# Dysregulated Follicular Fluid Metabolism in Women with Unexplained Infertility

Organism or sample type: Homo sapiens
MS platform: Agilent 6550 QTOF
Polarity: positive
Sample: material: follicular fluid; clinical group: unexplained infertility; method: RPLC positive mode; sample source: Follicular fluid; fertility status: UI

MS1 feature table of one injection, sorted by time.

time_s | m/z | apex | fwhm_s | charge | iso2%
1107 | 153.056 | 6.5e2 | 10 | - | -
1107 | 156.032 | 5.6e2 | 26 | - | -
1107 | 120.100 | 4.9e2 | 20 | - | -
1107 | 102.054 | 3.6e2 | 16 | - | -
1107 | 281.246 | 3.2e2 | 26 | - | -
1108 | 127.122 | 3.2e3 | 14 | 1 | -
1108 | 165.051 | 5.8e2 | 11 | - | -
1108 | 213.016 | 3.7e2 | 17 | - | -
1108 | 145.043 | 3.5e2 | 12 | - | -
1109 | 134.886 | 5.4e2 | 29 | - | -
1109 | 133.101 | 5.1e2 | 45 | - | -
1109 | 310.758 | 4.7e2 | 19 | - | -
1109 | 109.028 | 4.0e2 | 10 | - | -
1109 | 136.965 | 3.0e2 | 22 | - | -
1111 | 167.068 | 5.8e2 | 30 | - | -
1111 | 144.064 | 4.9e2 | 33 | - | -
1111 | 310.075 | 4.4e2 | 54 | - | -
1111 | 233.078 | 4.0e2 | 57 | - | -
1111 | 179.105 | 3.7e2 | 37 | - | -
1111 | 360.702 | 3.7e2 | 11 | - | -
1112 | 178.072 | 4.4e2 | 4 | - | -
1112 | 202.045 | 3.7e2 | 20 | - | -
1112 | 112.977 | 3.6e2 | 5 | - | -
1113 | 137.042 | 5.5e2 | 10 | - | -
1113 | 133.973 | 5.4e2 | 57 | - | -
1113 | 130.996 | 5.3e2 | 11 | - | -
1113 | 192.936 | 4.1e2 | 32 | - | -
1114 | 187.062 | 7.4e2 | 43 | - | -
1114 | 181.083 | 5.2e2 | 18 | - | -
1115 | 151.039 | 4.2e2 | 19 | - | -
1115 | 424.676 | 3.1e2 | 22 | - | -
1116 | 148.040 | 7.0e2 | 13 | - | -
1116 | 190.931 | 6.7e2 | 20 | - | -
1116 | 165.053 | 4.9e2 | 29 | - | -
1116 | 107.544 | 4.1e2 | 9 | - | -
1116 | 238.059 | 3.9e2 | 12 | - | -
1116 | 215.085 | 3.5e2 | 8 | - | -
1118 | 145.037 | 5.6e2 | 28 | - | -
1118 | 128.069 | 5.6e2 | 102 | - | -
1118 | 193.082 | 5.5e2 | 66 | - | -
1118 | 136.040 | 4.2e2 | 16 | - | -
1118 | 174.112 | 4.1e2 | 21 | - | -
1119 | 244.103 | 3.9e2 | 9 | - | -
1119 | 158.153 | 3.6e2 | 7 | - | -
1120 | 101.019 | 5.7e2 | 103 | - | -
1120 | 217.013 | 3.6e2 | 45 | - | -
1120 | 172.988 | 3.5e2 | 22 | - | -
1120 | 143.082 | 3.1e2 | 11 | - | -
1122 | 169.086 | 5.6e2 | 65 | - | -
1122 | 221.113 | 5.4e2 | 56 | - | -
1122 | 192.927 | 4.2e2 | 9 | - | -
1122 | 145.000 | 3.9e2 | 30 | - | -
1123 | 146.069 | 6.7e2 | 9 | - | -
1123 | 102.054 | 5.0e2 | 29 | - | -
1123 | 132.901 | 4.7e2 | 54 | - | -
1123 | 207.079 | 4.7e2 | 21 | - | -
1123 | 137.132 | 4.3e2 | 9 | - | -
1123 | 231.052 | 3.9e2 | 19 | - | -
1124 | 287.052 | 4.0e2 | 9 | - | -
1124 | 168.050 | 3.7e2 | 4 | - | -
1125 | 237.062 | 4.9e2 | 103 | - | -
1125 | 153.059 | 4.8e2 | 21 | - | -
1125 | 300.914 | 4.7e2 | 51 | - | -
1125 | 282.081 | 4.5e2 | 48 | - | -
1125 | 235.075 | 3.1e2 | 11 | - | -
1126 | 120.090 | 6.1e2 | 8 | - | -
1126 | 191.083 | 3.9e2 | 8 | - | -
1126 | 133.970 | 3.8e2 | 13 | - | -
1126 | 255.106 | 3.8e2 | 15 | - | -
1127 | 333.103 | 4.3e2 | 27 | - | -
1127 | 109.028 | 3.8e2 | 14 | - | -
1127 | 240.056 | 3.4e2 | 14 | - | -
1127 | 426.676 | 3.3e2 | 13 | - | -
1127 | 181.121 | 3.0e2 | 11 | - | -
1129 | 118.065 | 4.5e2 | 13 | - | -
1129 | 173.998 | 4.2e2 | 13 | - | -
1130 | 112.083 | 6.1e2 | 90 | - | -
1130 | 137.132 | 4.8e2 | 57 | - | -
1130 | 213.018 | 3.4e2 | 13 | - | -
1130 | 419.313 | 3.3e2 | 17 | - | -
1130 | 208.954 | 3.2e2 | 21 | - | -
1130 | 316.969 | 3.2e2 | 10 | - | -
1131 | 171.056 | 4.6e2 | 11 | - | -
1133 | 117.994 | 5.9e2 | 108 | - | -
1133 | 148.043 | 5.9e2 | 22 | - | -
1133 | 192.017 | 5.5e2 | 41 | - | -
1133 | 360.701 | 3.9e2 | 68 | - | -
1133 | 233.078 | 3.6e2 | 10 | - | -
1133 | 194.859 | 2.8e2 | 8 | - | -
1134 | 146.070 | 5.8e2 | 14 | - | -
1134 | 198.093 | 5.1e2 | 34 | - | -
1134 | 174.055 | 4.2e2 | 46 | - | -
1134 | 112.999 | 4.0e2 | 11 | - | -
1134 | 103.054 | 3.1e2 | 12 | - | -
1135 | 200.000 | 6.2e2 | 77 | - | -
1135 | 188.068 | 5.4e2 | 15 | - | -
1135 | 153.063 | 4.8e2 | 7 | - | -
1135 | 211.088 | 3.8e2 | 11 | - | -
1135 | 123.116 | 3.6e2 | 18 | - | -
1135 | 231.083 | 3.6e2 | 30 | - | -
